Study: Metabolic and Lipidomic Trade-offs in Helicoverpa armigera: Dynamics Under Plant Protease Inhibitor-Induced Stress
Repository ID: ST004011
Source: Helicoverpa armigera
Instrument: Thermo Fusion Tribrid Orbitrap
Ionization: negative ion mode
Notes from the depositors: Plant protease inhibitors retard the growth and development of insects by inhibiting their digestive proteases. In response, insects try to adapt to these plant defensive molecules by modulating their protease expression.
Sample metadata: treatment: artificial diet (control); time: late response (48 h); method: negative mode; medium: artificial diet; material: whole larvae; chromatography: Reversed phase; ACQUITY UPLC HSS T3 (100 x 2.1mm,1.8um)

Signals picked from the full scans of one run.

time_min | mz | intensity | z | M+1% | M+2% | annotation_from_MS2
5.01 | 681.2970 | 3.5e5 | 1 | 40 | 9 |
5.01 | 554.3283 | 1.4e5 | 1 | 34 | 7 |
5.01 | 471.2424 | 1.3e5 | 1 | 27 | - |
5.01 | 372.1246 | 9.5e4 | 1 | 14 | - |
5.04 | 327.1269 | 4.0e5 | 1 | 7 | 3 |
5.04 | 449.3122 | 2.2e5 | 1 | 22 | 4 |
5.04 | 439.2834 | 9.6e4 | 1 | 25 | 32 |
5.07 | 378.3013 | 1.8e5 | 1 | 24 | - |
5.10 | 497.2579 | 8.2e5 | 1 | 28 | 5 |
5.10 | 594.3780 | 1.4e5 | 1 | 29 | 7 | LPC 20:1, C28H56NO7P [M+HCOO]-
5.13 | 370.2962 | 1.3e5 | 1 | 22 | - |
5.13 | 360.2674 | 9.5e4 | 1 | 21 | 35 |
5.22 | 480.3095 | 1.2e6 | 1 | 26 | 4 |
5.22 | 548.2971 | 1.2e5 | 1 | 27 | 5 |
5.25 | 568.3621 | 1.2e6 | 1 | 29 | 6 |
5.25 | 636.3496 | 1.3e5 | 1 | 33 | 7 |
5.25 | 613.3514 | 1.2e5 | 1 | 39 | 26 |
5.25 | 704.3370 | 9.2e4 | 1 | 28 | 8 |
5.28 | 623.3802 | 6.3e5 | 1 | 40 | 9 |
5.28 | 297.2434 | 2.8e5 | 1 | 20 | - | C18H33O3-
5.37 | 585.3580 | 4.2e5 | 1 | 34 | 5 |
5.37 | 575.3290 | 2.0e5 | 1 | 34 | 34 |
5.37 | 699.3355 | 1.3e5 | 1 | 41 | 10 |
5.57 | 365.2463 | 1.7e5 | 1 | 18 | 29 |
5.57 | 514.8932 | 1.5e5 | - | - | - |
5.57 | 582.8809 | 1.2e5 | 1 | 13 | - |
5.60 | 375.2751 | 2.9e5 | 1 | 22 | 3 |
5.60 | 429.1950 | 9.1e4 | 1 | 21 | - |
5.60 | 724.8728 | 9.0e4 | 1 | 15 | - |
5.63 | 656.8853 | 1.4e5 | - | - | - |
5.66 | 401.2908 | 7.8e5 | 1 | 24 | 3 |
5.69 | 392.3169 | 3.4e5 | 1 | 25 | 3 |
5.69 | 597.3284 | 1.4e5 | - | - | - |
5.72 | 513.3586 | 5.1e5 | 1 | 35 | 6 |
5.81 | 391.2621 | 1.1e6 | 1 | 23 | 33 |
5.84 | 316.9477 | 4.8e5 | 1 | 6 | 2 |
5.84 | 384.9352 | 4.7e5 | 1 | 8 | - |
5.84 | 378.9183 | 1.6e5 | 1 | 7 | 3 |
5.84 | 310.9309 | 9.9e4 | - | - | - |
5.87 | 293.1758 | 6.4e5 | 1 | 19 | 1 | C17H25O4-
5.87 | 452.9227 | 5.5e5 | - | - | - |
5.87 | 520.9101 | 3.8e5 | - | - | - |
5.87 | 635.5258 | 2.1e5 | 1 | 43 | 11 |
5.87 | 621.4375 | 1.7e5 | 1 | 35 | 6 | C36H61O8-
5.87 | 446.9058 | 1.4e5 | - | - | - |
5.87 | 424.1559 | 1.2e5 | 1 | 19 | - |
5.90 | 279.2329 | 1.5e6 | 1 | 19 | 2 |
5.90 | 379.1582 | 6.6e5 | 1 | 15 | 2 |
5.90 | 605.4425 | 2.3e5 | 1 | 40 | - |
5.90 | 658.3909 | 1.1e5 | 1 | 47 | 12 |
5.96 | 464.3146 | 5.9e5 | 1 | 27 | 3 | C23H47NO6P-
5.96 | 623.3438 | 3.7e5 | 1 | 34 | 8 |
6.05 | 299.2591 | 9.7e4 | 1 | 19 | - |
6.11 | 466.3301 | 2.7e5 | 1 | 25 | 4 |
6.26 | 509.3305 | 5.8e5 | 1 | 31 | 5 |
6.40 | 561.3580 | 9.0e4 | 1 | 31 | 5 | C28H53N2O7S-
6.45 | 499.2736 | 2.1e6 | 1 | 29 | 5 |
6.48 | 635.4167 | 1.4e5 | 1 | 40 | 6 |
6.51 | 588.8977 | 2.6e5 | 1 | 12 | 5 |
6.54 | 525.2891 | 2.8e5 | 1 | 28 | 5 |
6.54 | 578.8689 | 1.2e5 | - | - | - |
6.60 | 587.3737 | 4.0e5 | 1 | 34 | 6 |
6.60 | 701.3512 | 1.5e5 | 1 | 41 | 8 |
6.63 | 577.3449 | 2.7e5 | 1 | 32 | 34 |
6.63 | 442.8939 | 1.4e5 | - | - | - |
6.69 | 510.8813 | 1.2e5 | 1 | 10 | - |
6.69 | 374.9064 | 9.4e4 | - | - | - |
6.78 | 465.3043 | 2.3e6 | 1 | 30 | 4 |
6.78 | 533.2918 | 2.5e5 | 1 | 32 | 5 |
6.78 | 669.2670 | 9.4e4 | 1 | 34 | - |
6.81 | 601.2795 | 1.3e5 | 1 | 33 | 5 |
6.87 | 477.3432 | 2.9e5 | 1 | 26 | 4 |
6.87 | 467.3128 | 1.7e5 | 1 | 24 | 30 |
6.87 | 299.2591 | 1.3e5 | 1 | 22 | - | C18H35O3-
6.90 | 355.1581 | 6.3e5 | 1 | 12 | 3 |
6.90 | 491.3201 | 4.8e5 | 1 | 32 | 6 |
6.90 | 394.3325 | 2.4e5 | 1 | 28 | 3 | C24H44NO3-
6.90 | 610.3907 | 1.9e5 | 1 | 43 | 10 |
6.96 | 255.2329 | 2.4e5 | 1 | 17 | - |
6.96 | 625.3595 | 1.7e5 | 1 | 40 | 10 |
6.96 | 921.4902 | 9.4e4 | 1 | 49 | - |
7.13 | 293.1758 | 5.8e5 | 1 | 19 | 2 | C17H25O4-
7.13 | 248.9604 | 2.7e5 | - | - | - |
7.13 | 513.2891 | 1.3e5 | 1 | 27 | - |
7.16 | 281.2485 | 1.0e6 | 1 | 20 | 2 |
7.16 | 381.1738 | 5.5e5 | 1 | 15 | 2 |
7.19 | 662.4222 | 9.7e4 | 1 | 50 | 13 |
7.25 | 479.3199 | 2.1e6 | 1 | 30 | 4 |
7.25 | 547.3074 | 2.5e5 | 1 | 32 | 5 |
7.25 | 615.2949 | 1.2e5 | 1 | 35 | - |
7.25 | 683.2825 | 9.3e4 | 1 | 37 | 7 |
7.34 | 393.2776 | 7.7e5 | 1 | 25 | 31 |
7.34 | 403.3063 | 5.2e5 | 1 | 26 | 3 |
7.34 | 639.5569 | 2.4e5 | 1 | 39 | 8 |
7.34 | 1034.6756 | 1.4e5 | 1 | 60 | 21 |
7.37 | 457.2262 | 1.0e5 | 1 | 25 | - |
7.40 | 491.3199 | 6.7e5 | 1 | 32 | - |
7.40 | 559.3074 | 9.5e4 | 1 | 27 | 9 |
7.63 | 481.3356 | 9.5e4 | 1 | 30 | 4 |
7.69 | 492.3479 | 1.1e5 | - | - | - | C25H51NO6P-
7.75 | 493.3365 | 1.1e7 | 1 | 31 | 5 |
7.75 | 527.3052 | 3.1e6 | 1 | 31 | 5 | C28H47O7S-
7.75 | 561.3235 | 1.1e6 | 1 | 33 | 6 |
7.75 | 629.3110 | 5.3e5 | 1 | 33 | 6 |
7.75 | 551.2947 | 1.1e5 | 1 | 29 | 31 |
7.75 | 1009.6615 | 1.0e5 | 1 | 64 | 22 |
7.75 | 987.6793 | 9.9e4 | 1 | 57 | 24 |
7.78 | 493.3281 | 1.8e5 | - | - | - |
7.78 | 581.3851 | 1.3e5 | 1 | 36 | 8 |
7.81 | 423.3271 | 1.1e6 | 1 | 31 | 5 |
7.81 | 697.2985 | 3.3e5 | 1 | 38 | 6 |
7.81 | 765.2860 | 1.9e5 | 1 | 38 | 8 |
7.81 | 833.2736 | 1.1e5 | - | - | - |
7.91 | 923.5060 | 4.6e5 | 1 | 47 | - | *OCC(O)COP(=O)(O)OCC(O)COP(=O)(O)OCC(O)CO* with * = 2 chains, 36:4 in total, C45H82O15P2 [M-H]-
7.94 | 977.6002 | 1.1e5 | 1 | 59 | 23 |
7.97 | 589.3897 | 1.1e5 | 1 | 33 | 6 |
8.12 | 495.3504 | 3.4e5 | 1 | 36 | 7 |
8.39 | 327.2904 | 1.3e5 | 1 | 20 | - | C20H39O3-
8.48 | 591.4633 | 2.7e5 | 1 | 39 | - | C36H63O6-
8.48 | 248.9605 | 2.5e5 | - | - | - |
8.51 | 293.1759 | 5.9e5 | 1 | 18 | 1 | C17H25O4-
8.51 | 383.1895 | 5.3e5 | 1 | 16 | 2 |
8.51 | 316.9478 | 4.3e5 | 1 | 6 | - |
8.51 | 739.5371 | 2.0e5 | 1 | 44 | 11 | C42H75O10-
8.54 | 452.9228 | 5.1e5 | 1 | 9 | - |
8.54 | 913.5838 | 4.6e5 | 1 | 59 | - |
8.54 | 283.2643 | 2.3e5 | 1 | 19 | - |
8.54 | 695.5109 | 1.2e5 | 1 | 45 | 11 |
8.56 | 384.9353 | 4.4e5 | 1 | 8 | - |
8.59 | 479.2243 | 2.8e5 | 1 | 24 | 37 |
8.62 | 961.6050 | 2.7e6 | 1 | 64 | 22 |
8.62 | 951.5769 | 1.7e6 | 1 | 58 | 39 |
8.62 | 915.5985 | 4.3e5 | 1 | 63 | 21 |
8.62 | 978.5949 | 3.5e5 | 1 | 63 | 22 |
8.62 | 705.5429 | 1.6e5 | 1 | 49 | 13 |
8.62 | 1029.5927 | 1.4e5 | 1 | 65 | 22 | C58H84F3O12-
8.65 | 443.2477 | 2.0e6 | 1 | 37 | 9 |
8.65 | 489.2532 | 8.0e5 | 1 | 30 | 9 |
8.71 | 721.5266 | 9.3e4 | 1 | 49 | 17 | C42H73O9-
8.83 | 555.3363 | 2.3e6 | 1 | 34 | 6 | C30H51O7S-
8.92 | 782.4770 | 1.1e5 | 1 | 47 | 14 | PE 40:10, C45H70NO8P [M-H]-
8.95 | 685.5164 | 1.0e5 | 1 | 42 | 13 | C41H69N2O6-
9.04 | 306.9191 | 9.8e4 | - | - | - |
9.07 | 442.8940 | 1.5e5 | 1 | 7 | - |
9.13 | 567.4632 | 5.7e5 | 1 | 35 | 6 | C34H63O6-
9.13 | 520.9102 | 4.1e5 | - | - | - |
9.13 | 324.2366 | 1.3e5 | 1 | 20 | - |
9.13 | 374.9065 | 1.1e5 | 1 | 8 | 34 |
9.16 | 637.4324 | 7.3e5 | 1 | 38 | 9 |
9.16 | 588.8978 | 3.3e5 | - | - | - |
9.16 | 627.4036 | 1.8e5 | 1 | 38 | 32 |
9.16 | 510.8814 | 1.6e5 | - | - | - |
9.19 | 593.4789 | 1.2e6 | 1 | 40 | 7 | C36H65O6-
9.19 | 723.5421 | 1.5e5 | 1 | 47 | 10 |
9.19 | 661.4664 | 1.4e5 | - | - | - | C37H66NaO8-
9.19 | 611.4085 | 1.4e5 | 1 | 40 | 31 |
9.22 | 621.4374 | 3.1e5 | 1 | 40 | 7 |
9.25 | 656.8854 | 1.9e5 | 1 | 12 | - |
9.25 | 578.8690 | 1.4e5 | - | - | - |
9.25 | 646.8566 | 1.0e5 | 1 | 13 | - |
9.25 | 724.8728 | 1.0e5 | - | - | - |
9.34 | 831.5033 | 1.9e5 | 1 | 46 | 15 | PI 34:3, C43H77O13P [M-H]-
9.34 | 671.5110 | 1.2e5 | 1 | 38 | 14 |
9.37 | 629.4671 | 9.1e4 | 1 | 31 | - | C34H67N2O6P [M-H]-
9.40 | 857.5188 | 2.2e5 | 1 | 49 | 13 | PI 36:4, C45H79O13P [M-H]-
9.43 | 697.5265 | 2.3e5 | 1 | 45 | 12 |
9.43 | 669.4951 | 1.0e5 | 1 | 43 | - |
9.49 | 575.4684 | 3.2e5 | - | - | - | C36H63O5-
9.52 | 717.5192 | 4.8e5 | 1 | 43 | 9 | SM 32:2;O2, C37H73N2O6P [M+HCOO]-
9.52 | 695.5108 | 1.4e5 | 1 | 42 | - |
9.52 | 597.3799 | 1.1e5 | 1 | 43 | - |
9.58 | 769.5028 | 3.5e5 | 1 | 41 | 11 | PG 36:4, C42H75O10P [M-H]-
9.58 | 743.4874 | 1.7e5 | 1 | 45 | 11 | PG 34:3, C40H73O10P [M-H]-
9.61 | 782.4981 | 1.4e5 | 1 | 43 | 9 | PS 36:4, C42H74NO10P [M-H]-
9.64 | 355.3217 | 3.8e5 | 1 | 26 | 3 |
9.67 | 661.5166 | 1.1e5 | 1 | 46 | 10 |
9.70 | 687.5321 | 2.2e5 | 1 | 43 | 11 |
9.70 | 760.4928 | 1.0e5 | 1 | 48 | 14 | PE 38:7, C43H72NO8P [M-H]-
9.73 | 583.3676 | 1.5e6 | 1 | 36 | 6 | C32H55O7S-
9.73 | 595.4947 | 2.3e5 | - | - | - | C36H67O6-
9.73 | 446.3766 | 1.1e5 | 1 | 28 | - |
9.79 | 798.5294 | 2.3e5 | 1 | 45 | 13 |
9.79 | 699.4697 | 1.0e5 | 1 | 41 | - |
9.79 | 848.5449 | 9.7e4 | 1 | 56 | 18 | C46H78NO8P [M+HCOO]-
9.82 | 736.4927 | 2.4e6 | 1 | 46 | 11 |
9.82 | 631.4823 | 6.5e5 | 1 | 36 | 8 | C34H68N2O6P-
9.82 | 804.4800 | 3.9e5 | 1 | 46 | 11 |
9.82 | 872.4673 | 2.1e5 | 1 | 48 | 13 |
9.82 | 940.4548 | 1.8e5 | 1 | 47 | 14 |
9.82 | 1008.4420 | 9.1e4 | 1 | 49 | - |
9.90 | 833.5184 | 1.1e6 | 1 | 49 | 14 |
9.90 | 901.5060 | 1.7e5 | 1 | 56 | 15 | C44H79NaO15P-
9.93 | 824.5452 | 2.6e6 | 1 | 50 | 14 | PC 36:5, C44H78NO8P [M+HCOO]-
9.93 | 892.5321 | 4.3e5 | 1 | 49 | 15 | C46H80NNaO12P-
9.93 | 573.4527 | 2.7e5 | 1 | 39 | - | C36H61O5-
9.93 | 960.5194 | 1.9e5 | 1 | 48 | 16 |
9.93 | 1028.5070 | 1.3e5 | 1 | 49 | 16 |
9.96 | 719.5348 | 1.6e6 | 1 | 43 | 10 | SM 32:1;O2, C37H75N2O6P [M+HCOO]-
9.96 | 787.5218 | 2.6e5 | 1 | 43 | 11 | C39H77N2NaO10P-
9.96 | 855.5093 | 1.4e5 | 1 | 45 | - |
9.99 | 709.4818 | 4.2e5 | 1 | 44 | 10 | *OCC(COP(=O)(O)OC)O* with * = 2 chains, 36:4 in total, C40H71O8P [M-H]-
10.02 | 673.4928 | 1.7e5 | 1 | 37 | 9 |
10.08 | 883.5342 | 2.1e5 | 1 | 52 | 16 | PI 38:5, C47H81O13P [M-H]-
10.12 | 745.5029 | 1.2e6 | 1 | 44 | 11 |
10.12 | 551.4684 | 5.8e5 | 1 | 33 | 5 | C34H63O5-
10.12 | 813.4907 | 1.6e5 | 1 | 46 | 13 |
10.12 | 748.5134 | 1.2e5 | 1 | 38 | 8 | PC 30:1, C38H74NO8P [M+HCOO]-
10.12 | 731.5350 | 1.1e5 | 1 | 42 | 10 | SM 33:2;O2, C38H75N2O6P [M+HCOO]-
10.15 | 761.5453 | 7.5e5 | 1 | 43 | - | C39H77N2O7P [M+HCOO]-
10.15 | 686.4770 | 2.2e5 | 1 | 41 | 11 |
10.15 | 758.4984 | 1.5e5 | 1 | 40 | - | PS 34:2, C40H74NO10P [M-H]-
10.15 | 829.5329 | 1.4e5 | 1 | 42 | 13 | C41H79N2NaO11P-
10.18 | 577.4841 | 2.1e6 | 1 | 41 | 8 | C36H65O5-
10.18 | 859.5343 | 9.6e5 | 1 | 51 | 15 |
10.18 | 812.5452 | 2.8e5 | 1 | 48 | 14 |
10.18 | 645.4717 | 1.9e5 | 1 | 46 | 9 | C37H66NaO7-
10.18 | 927.5214 | 1.1e5 | 1 | 53 | 18 | C46H81NaO15P-
10.21 | 784.5137 | 5.8e5 | 1 | 43 | 20 | PS 36:3, C42H76NO10P [M-H]-
10.21 | 758.5429 | 1.9e5 | 1 | 43 | 15 | C41H76NO11-
10.21 | 771.5188 | 1.8e5 | 1 | 42 | - |
10.21 | 369.3374 | 1.7e5 | 1 | 27 | - | C23H45O3-
10.27 | 774.5295 | 1.0e6 | 1 | 44 | 12 | PC 32:2, C40H76NO8P [M+HCOO]-
10.27 | 842.5169 | 1.8e5 | 1 | 42 | 11 | C42H78NNaO12P-
10.27 | 565.3902 | 1.1e5 | 1 | 38 | - |
10.30 | 645.4982 | 1.6e5 | 1 | 43 | 8 |
10.30 | 847.5349 | 1.5e5 | 1 | 49 | 17 | PI 35:2, C44H81O13P [M-H]-
10.30 | 721.5516 | 1.2e5 | 1 | 37 | 10 | SM 32:0;O2, C37H77N2O6P [M+HCOO]-
10.33 | 552.4638 | 1.7e5 | 1 | 40 | 5 | C33H62NO5-
10.33 | 725.4863 | 9.1e4 | 1 | 37 | - |
10.39 | 848.4681 | 1.2e5 | 1 | 38 | 11 |
10.41 | 738.5111 | 1.8e7 | 1 | 45 | 12 | C41H74NO8P [M-H]-
10.41 | 712.4939 | 4.7e6 | 1 | 44 | 10 | PE 34:3, C39H72NO8P [M-H]-
10.41 | 800.5465 | 1.9e6 | 1 | 49 | 13 | PC 34:3, C42H78NO8P [M+HCOO]-
10.41 | 806.4964 | 1.7e6 | 1 | 48 | 11 |
10.41 | 657.4987 | 7.9e5 | 1 | 40 | 9 |
10.41 | 780.4805 | 4.8e5 | 1 | 40 | 10 | C40H72NNaO10P-
10.41 | 874.4837 | 4.3e5 | 1 | 49 | 14 |
10.41 | 868.5333 | 2.0e5 | 1 | 48 | 12 |
10.41 | 762.5089 | 1.9e5 | 1 | 48 | - | PE 38:6, C43H74NO8P [M-H]-
10.41 | 942.4712 | 1.7e5 | 1 | 48 | - |
10.41 | 675.5093 | 1.6e5 | 1 | 40 | 10 |
10.44 | 850.5611 | 1.1e5 | 1 | 53 | 17 | PC 38:6, C46H80NO8P [M+HCOO]-
10.47 | 611.3999 | 2.7e5 | 1 | 36 | 10 |
10.50 | 835.5332 | 5.5e5 | 1 | 47 | 14 | PI 34:1, C43H81O13P [M-H]-
10.50 | 733.5532 | 2.2e5 | 1 | 46 | 11 |
10.53 | 549.4536 | 4.3e5 | 1 | 36 | 6 | C34H61O5-
10.53 | 685.4831 | 1.6e5 | 1 | 40 | 9 | C38H70O8P-
10.56 | 826.5651 | 2.5e7 | 1 | 48 | 14 |
10.56 | 575.4694 | 8.9e5 | 1 | 42 | - | C36H63O5-
10.56 | 763.5623 | 2.8e5 | 1 | 53 | 11 |
10.56 | 700.4941 | 2.1e5 | 1 | 40 | 11 | PE 33:2, C38H72NO8P [M-H]-
10.56 | 828.5411 | 9.2e4 | - | - | - |
10.59 | 745.5511 | 2.0e6 | 1 | 45 | 11 | SM 34:2;O2, C39H77N2O6P [M+HCOO]-
10.59 | 711.4990 | 3.8e5 | - | - | - |
10.59 | 816.5350 | 2.7e5 | 1 | 46 | 28 |
10.59 | 826.5224 | 2.2e5 | 1 | 52 | 20 |
10.59 | 621.4748 | 1.6e5 | 1 | 37 | 5 |
10.59 | 827.5168 | 9.9e4 | 1 | 43 | - |
10.62 | 775.5626 | 2.2e5 | 1 | 44 | 13 |
10.65 | 894.5491 | 2.0e6 | 1 | 52 | 15 |
10.65 | 553.4849 | 2.1e5 | 1 | 36 | - | C34H65O5-
10.65 | 813.5409 | 1.6e5 | 1 | 45 | 10 | C41H79N2NaO10P-
10.68 | 861.5509 | 3.3e6 | 1 | 51 | 15 | PI 36:2, C45H83O13P [M-H]-
10.68 | 383.3536 | 4.6e5 | 1 | 26 | 4 | C24H47O3-
10.68 | 929.5387 | 2.1e5 | 1 | 52 | 19 | C46H83NaO15P-
10.71 | 747.5191 | 6.1e5 | 1 | 45 | 12 | PG 34:1, C40H77O10P [M-H]-
10.71 | 962.5366 | 3.3e5 | 1 | 49 | 16 |
10.71 | 580.5044 | 2.1e5 | 1 | 21 | - |
10.71 | 823.5628 | 1.2e5 | 1 | 41 | - |
10.74 | 659.5145 | 3.3e6 | 1 | 40 | 9 |
10.74 | 788.5462 | 5.5e5 | 1 | 46 | 12 | PC 33:2, C41H78NO8P [M+HCOO]-
10.74 | 726.5093 | 1.9e5 | - | - | - | PE 35:3, C40H74NO8P [M-H]-
10.74 | 1030.5243 | 1.2e5 | 1 | 51 | 16 |
10.79 | 596.4903 | 1.3e6 | 1 | 36 | 6 |
10.79 | 554.4795 | 1.1e6 | 1 | 35 | 6 | C33H64NO5-
10.79 | 688.4931 | 8.6e5 | 1 | 40 | 11 |
10.79 | 727.5002 | 2.4e5 | 1 | 42 | 11 |
10.79 | 744.5647 | 1.8e5 | - | - | - | C41H78NO10-
10.79 | 756.4804 | 9.6e4 | 1 | 41 | - |
10.82 | 579.5006 | 5.8e5 | - | - | - | C36H67O5-
10.82 | 586.4615 | 2.0e5 | 1 | 36 | 31 |
10.82 | 544.4509 | 1.9e5 | 1 | 33 | 28 |
10.82 | 760.5145 | 1.2e5 | 1 | 44 | - | PS 34:1, C40H76NO10P [M-H]-
10.82 | 584.4903 | 1.0e5 | 1 | 31 | - | C34H66NO6-
10.85 | 814.5619 | 5.2e5 | 1 | 45 | - | PC 35:3, C43H80NO8P [M+HCOO]-
10.85 | 722.5131 | 2.3e5 | 1 | 44 | - |
10.85 | 773.5352 | 1.7e5 | - | - | - | PG 36:2, C42H79O10P [M-H]-
10.85 | 701.5258 | 1.7e5 | 1 | 45 | 11 |
10.91 | 782.4970 | 2.2e6 | 1 | 44 | 11 |
10.91 | 787.5342 | 5.7e5 | - | - | - |
10.91 | 850.4842 | 3.5e5 | 1 | 45 | 12 |
10.91 | 714.4775 | 2.3e5 | 1 | 40 | - |
10.91 | 715.4736 | 1.0e5 | - | - | - |
10.94 | 714.5114 | 2.6e7 | 1 | 42 | 10 | PE 34:2, C39H74NO8P [M-H]-
10.97 | 631.3359 | 7.4e5 | 1 | 49 | 12 |
10.97 | 714.4705 | 1.0e5 | - | - | - |
11.00 | 740.5280 | 2.8e7 | 1 | 44 | 11 | PE 36:3, C41H76NO8P [M-H]-
11.00 | 585.3303 | 1.8e6 | 1 | 50 | 12 |
11.03 | 747.5654 | 4.9e6 | 1 | 46 | 10 |
11.03 | 808.5120 | 1.7e6 | 1 | 48 | 11 |
11.03 | 786.5307 | 1.2e6 | - | - | - | PS 36:2, C42H78NO10P [M-H]-
11.03 | 740.5123 | 4.5e5 | - | - | - |
11.03 | 740.4991 | 3.5e5 | 1 | 29 | 7 |
11.03 | 815.5532 | 3.4e5 | 1 | 43 | 10 |
11.03 | 556.4962 | 2.1e5 | 1 | 36 | 8 | C33H66NO5-
11.03 | 740.4900 | 2.1e5 | 1 | 49 | 12 |
11.03 | 876.5003 | 1.9e5 | 1 | 45 | 14 |
11.03 | 661.5319 | 1.4e5 | 1 | 35 | - |
11.03 | 741.4878 | 9.7e4 | 1 | 25 | - |
11.06 | 776.5468 | 2.4e6 | 1 | 43 | 12 |
11.06 | 789.5790 | 1.6e6 | 1 | 47 | - |
11.06 | 738.5156 | 2.8e5 | - | - | - | PE 36:4, C41H74NO8P [M-H]-
11.06 | 764.5257 | 1.9e5 | 1 | 47 | - | PE 38:5, C43H76NO8P [M-H]-
11.06 | 759.5678 | 1.7e5 | 1 | 43 | 14 | SM 35:2;O2, C40H79N2O6P [M+HCOO]-
11.06 | 844.5335 | 1.3e5 | 1 | 46 | 13 |
11.06 | 777.5777 | 1.2e5 | 1 | 47 | - |
11.06 | 857.5650 | 1.1e5 | 1 | 40 | 11 |
11.09 | 837.5503 | 1.7e5 | 1 | 49 | - |
11.12 | 802.5652 | 2.1e7 | 1 | 47 | 13 | PC 34:2, C42H80NO8P [M+HCOO]-
11.12 | 870.5497 | 1.1e6 | 1 | 47 | 14 |
11.12 | 792.5356 | 1.5e5 | 1 | 52 | - |
11.12 | 702.5105 | 1.2e5 | 1 | 38 | 9 |
11.15 | 639.4323 | 9.2e4 | 1 | 40 | - |
11.18 | 863.5673 | 8.0e5 | 1 | 49 | 14 | PI 36:1, C45H85O13P [M-H]-
11.18 | 580.4963 | 7.0e5 | 1 | 41 | 7 |
11.18 | 598.5072 | 2.6e5 | 1 | 41 | 6 | C35H68NO6-
11.18 | 828.5434 | 2.2e5 | - | - | - |
11.18 | 568.4964 | 1.7e5 | 1 | 38 | 6 | C34H66NO5-
11.18 | 673.5312 | 1.3e5 | 1 | 36 | 11 |
11.18 | 825.5816 | 1.1e5 | - | - | - |
11.18 | 610.5072 | 1.0e5 | 1 | 34 | 8 | C36H68NO6-
11.18 | 802.6068 | 1.0e5 | 1 | 52 | - |
11.18 | 766.5415 | 1.0e5 | 1 | 45 | - |
11.21 | 828.5617 | 7.7e5 | 1 | 18 | 7 |
11.21 | 685.5312 | 4.2e5 | 1 | 46 | 11 |
11.24 | 828.5816 | 3.2e7 | 1 | 48 | 13 |
11.24 | 703.5418 | 1.5e5 | 1 | 40 | 8 |
11.24 | 713.5162 | 1.2e5 | - | - | - |
11.24 | 802.6108 | 1.1e5 | - | - | - |
11.27 | 896.5657 | 2.1e6 | 1 | 49 | 14 |
11.27 | 728.5260 | 8.5e5 | 1 | 44 | 11 | PE 35:2, C40H76NO8P [M-H]-
11.27 | 818.5520 | 2.7e5 | 1 | 53 | 30 |
11.27 | 749.5843 | 2.0e5 | 1 | 44 | 11 | SM 34:0;O2, C39H81N2O6P [M+HCOO]-
11.27 | 829.5321 | 1.2e5 | 1 | 37 | - |
11.27 | 577.4857 | 1.2e5 | 1 | 40 | - |
11.33 | 698.5156 | 2.4e5 | 1 | 43 | - | C39H74NO7P [M-H]-
11.36 | 964.5535 | 2.5e5 | 1 | 50 | 16 |
11.39 | 854.5934 | 1.8e5 | 1 | 54 | 14 | PC 38:4, C46H84NO8P [M+HCOO]-
11.39 | 938.5375 | 1.1e5 | 1 | 51 | 17 |
11.39 | 570.5123 | 9.1e4 | 1 | 43 | 11 |
11.42 | 600.5229 | 2.0e5 | 1 | 38 | 10 | C35H70NO6-
11.42 | 748.5301 | 1.7e5 | 1 | 46 | - |
11.42 | 700.5324 | 1.1e5 | 1 | 37 | - |
11.45 | 716.5271 | 1.1e7 | 1 | 41 | 10 | PE 34:1, C39H76NO8P [M-H]-
11.45 | 784.5138 | 9.5e5 | 1 | 44 | - |
11.45 | 790.5633 | 4.5e5 | 1 | 41 | 9 |
11.45 | 852.5008 | 1.4e5 | 1 | 47 | 9 |
11.48 | 791.5944 | 8.0e5 | 1 | 48 | - |
11.48 | 783.5593 | 5.9e5 | 1 | 62 | 18 |
11.48 | 788.5471 | 3.5e5 | 1 | 45 | - |
11.51 | 687.5472 | 2.6e6 | 1 | 42 | 9 |
11.51 | 724.5310 | 2.1e6 | 1 | 46 | - | C41H76NO7P [M-H]-
11.51 | 761.5833 | 3.5e5 | 1 | 45 | 10 |
11.51 | 772.5976 | 3.2e5 | - | - | - | C43H82NO10-
11.51 | 572.4835 | 2.5e5 | 1 | 37 | 27 |
11.51 | 792.5182 | 1.6e5 | 1 | 42 | - |
11.51 | 755.5317 | 1.2e5 | 1 | 46 | 13 |
11.54 | 582.5124 | 3.5e6 | 1 | 38 | 8 | C35H68NO5-
11.54 | 624.5229 | 1.0e6 | 1 | 40 | 9 | C37H70NO6-
11.54 | 750.5437 | 5.6e5 | 1 | 45 | 11 | C43H77NO7P-
11.54 | 612.5227 | 1.3e5 | 1 | 36 | 7 | C36H70NO6-
11.54 | 614.4941 | 1.1e5 | 1 | 41 | 26 |
11.54 | 1183.7233 | 1.1e5 | 1 | 69 | - |
11.54 | 594.5122 | 9.8e4 | 1 | 37 | 12 |
11.57 | 773.5837 | 4.1e6 | 1 | 46 | - | C41H81N2O6P [M+HCOO]-
11.57 | 803.5927 | 3.7e5 | 1 | 52 | 14 |
11.57 | 742.5099 | 2.9e5 | 1 | 39 | 22 |
11.57 | 842.5737 | 1.5e5 | - | - | - |
11.57 | 776.5921 | 9.4e4 | 1 | 13 | - |
11.60 | 742.5444 | 3.3e7 | 1 | 44 | 11 |
11.60 | 810.5285 | 2.3e6 | 1 | 44 | 12 |
11.60 | 743.5025 | 1.2e5 | 1 | 41 | - |
11.63 | 742.5274 | 9.2e5 | 1 | 15 | 7 |
11.63 | 768.5572 | 8.8e5 | 1 | 46 | 13 | PE 38:3, C43H80NO8P [M-H]-
11.65 | 794.5341 | 1.6e5 | 1 | 43 | - |
11.65 | 814.6070 | 9.7e4 | 1 | 52 | - |
11.68 | 816.5776 | 1.1e6 | 1 | 48 | 13 | PC 35:2, C43H82NO8P [M+HCOO]-
11.68 | 878.5163 | 3.4e5 | 1 | 48 | 15 |
11.68 | 841.5703 | 2.9e5 | - | - | - | C43H83N2NaO10P-
11.68 | 712.5314 | 1.3e5 | 1 | 46 | - | C40H76NO7P [M-H]-
11.68 | 884.5657 | 9.6e4 | 1 | 51 | 14 | C45H84NNaO12P-
11.68 | 946.5037 | 9.0e4 | 1 | 44 | 14 |
11.71 | 584.5277 | 8.3e5 | 1 | 41 | 8 |
11.71 | 793.6109 | 4.2e5 | 1 | 40 | 12 |
11.74 | 581.5280 | 2.8e5 | 1 | 32 | 6 |
11.77 | 730.5419 | 3.7e5 | 1 | 44 | 10 | PE 35:1, C40H78NO8P [M-H]-
11.77 | 778.5611 | 3.5e5 | 1 | 43 | 11 |
11.77 | 940.5534 | 2.0e5 | 1 | 50 | 15 |
11.77 | 804.5462 | 1.5e5 | 1 | 38 | 11 |
11.80 | 804.5801 | 1.5e7 | 1 | 48 | 13 |
